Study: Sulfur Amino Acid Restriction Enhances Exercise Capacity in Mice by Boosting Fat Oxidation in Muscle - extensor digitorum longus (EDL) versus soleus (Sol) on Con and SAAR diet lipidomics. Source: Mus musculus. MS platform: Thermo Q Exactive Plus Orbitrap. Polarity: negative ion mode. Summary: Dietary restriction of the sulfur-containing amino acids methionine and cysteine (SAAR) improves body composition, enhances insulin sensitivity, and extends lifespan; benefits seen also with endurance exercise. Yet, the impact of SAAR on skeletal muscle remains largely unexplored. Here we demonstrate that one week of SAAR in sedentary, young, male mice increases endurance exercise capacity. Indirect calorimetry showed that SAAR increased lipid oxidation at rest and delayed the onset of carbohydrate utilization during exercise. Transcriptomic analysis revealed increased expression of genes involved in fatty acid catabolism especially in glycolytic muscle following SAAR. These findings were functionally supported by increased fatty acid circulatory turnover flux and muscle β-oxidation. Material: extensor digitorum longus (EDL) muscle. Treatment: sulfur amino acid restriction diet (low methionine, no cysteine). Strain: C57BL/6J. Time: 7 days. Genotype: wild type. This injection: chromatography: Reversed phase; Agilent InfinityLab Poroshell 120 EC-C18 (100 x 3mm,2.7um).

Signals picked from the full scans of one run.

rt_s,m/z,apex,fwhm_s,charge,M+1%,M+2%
687,269.249,7.1e7,10,1,18,2
687,351.252,2.0e6,10,1,21,-
710,295.264,1.4e6,11,1,23,-
713,455.248,2.3e7,11,1,38,9
713,491.224,3.1e6,11,1,34,39
717,325.311,5.3e6,15,1,23,3
718,739.519,1.1e6,8,1,64,24
719,444.106,3.6e6,17,-,-,-
719,402.301,1.2e6,8,1,20,-
719,565.244,1.2e6,7,1,50,50
721,529.266,1.1e7,12,1,41,14
721,284.109,1.4e6,6,-,-,-
722,283.264,1.8e9,11,1,19,2
722,567.536,1.1e8,10,1,42,9
722,365.267,2.4e7,15,1,23,3
722,325.184,1.5e7,10,1,20,6
722,589.518,1.1e7,12,1,40,10
722,945.573,2.7e6,10,1,62,21
722,389.269,2.2e6,7,-,-,-
722,963.907,1.8e6,14,1,62,23
722,895.771,1.7e6,11,1,78,30
722,458.145,1.3e6,11,-,-,-
724,311.169,1.6e7,10,1,18,6
724,339.200,1.1e7,10,1,23,4
724,983.876,9.7e6,14,1,75,24
724,297.153,8.5e6,10,1,16,7
724,265.148,8.1e6,10,1,12,-
724,421.227,7.5e6,11,1,24,-
724,671.521,3.7e6,14,1,44,11
724,447.271,2.4e6,15,1,26,-
724,309.174,1.9e6,10,-,-,-
724,293.177,1.5e6,15,-,-,-
724,461.145,1.4e6,14,1,18,44
724,299.201,1.3e6,10,-,-,-
724,459.143,1.3e6,14,-,-,-
724,448.099,1.2e6,15,-,-,-
724,353.200,1.1e6,10,-,-,-
725,497.079,3.5e6,8,1,25,70
725,383.190,1.4e6,11,-,-,-
725,844.514,1.4e6,7,1,65,-
725,345.280,1.4e6,14,1,33,-
726,654.302,4.5e6,10,1,28,6
728,446.102,3.2e6,17,-,-,-
729,715.613,2.3e6,8,-,-,-
731,822.529,1.5e6,15,1,46,-
732,369.301,1.7e6,10,1,22,6
732,695.632,1.4e6,11,1,49,15
733,339.327,4.4e6,20,1,22,3
735,311.296,8.7e6,10,1,22,2
735,736.515,2.6e6,10,1,40,12
735,309.280,1.9e6,10,1,22,-
735,745.503,1.8e6,10,1,43,13
738,790.504,1.5e6,11,1,45,13
739,718.575,6.7e6,11,1,48,12
739,715.600,6.3e6,11,1,46,23
739,691.556,5.8e6,10,1,46,33
739,537.489,1.5e6,10,1,31,-
739,804.519,1.2e6,14,1,48,-
740,373.313,2.8e6,11,1,20,-
740,786.530,1.8e6,18,1,47,15
743,507.478,4.7e6,11,1,36,7
745,654.303,4.3e6,10,1,31,5
746,759.570,1.2e6,11,1,45,10
747,386.343,6.2e6,8,1,27,4
747,820.514,2.8e6,11,1,52,-
753,762.531,9.7e6,13,1,45,12
756,860.546,1.7e6,14,-,-,-
757,297.280,2.1e7,10,1,21,2
757,846.530,1.2e6,11,1,53,-
759,672.294,3.5e6,10,1,30,5
759,915.599,3.1e6,10,1,60,20
759,951.577,1.2e6,10,1,58,43
760,777.577,1.7e6,13,1,46,19
761,741.616,2.0e6,22,-,-,-
761,744.591,1.5e6,15,1,40,-
764,747.519,8.4e6,11,1,47,12
766,786.530,1.8e6,13,1,47,-
768,861.550,1.1e6,24,-,-,-
770,909.550,8.0e6,13,1,56,-
770,457.369,1.9e6,10,1,29,6
771,885.550,1.3e7,13,1,76,29
771,804.518,1.2e6,11,1,49,-
773,836.545,3.6e7,13,1,52,-
773,918.547,1.1e6,13,1,60,-
774,788.546,1.5e7,18,1,46,13
774,737.580,4.2e6,99,-,-,-
775,762.600,1.4e7,64,1,51,14
775,812.545,8.5e6,11,1,48,-
775,742.633,3.1e6,77,-,-,-
775,859.588,2.4e6,40,1,64,-
778,459.327,1.9e6,15,1,33,9
780,834.529,1.9e7,14,1,52,-
781,911.561,1.8e6,22,1,60,21
782,735.582,1.3e7,99,1,47,-
782,734.310,3.8e6,10,1,33,5
782,776.545,1.7e6,12,1,45,15
784,773.534,1.2e6,14,1,53,16
785,761.582,2.7e7,11,-,-,-
785,738.582,2.0e6,99,-,-,-
785,944.563,1.4e6,12,1,56,17
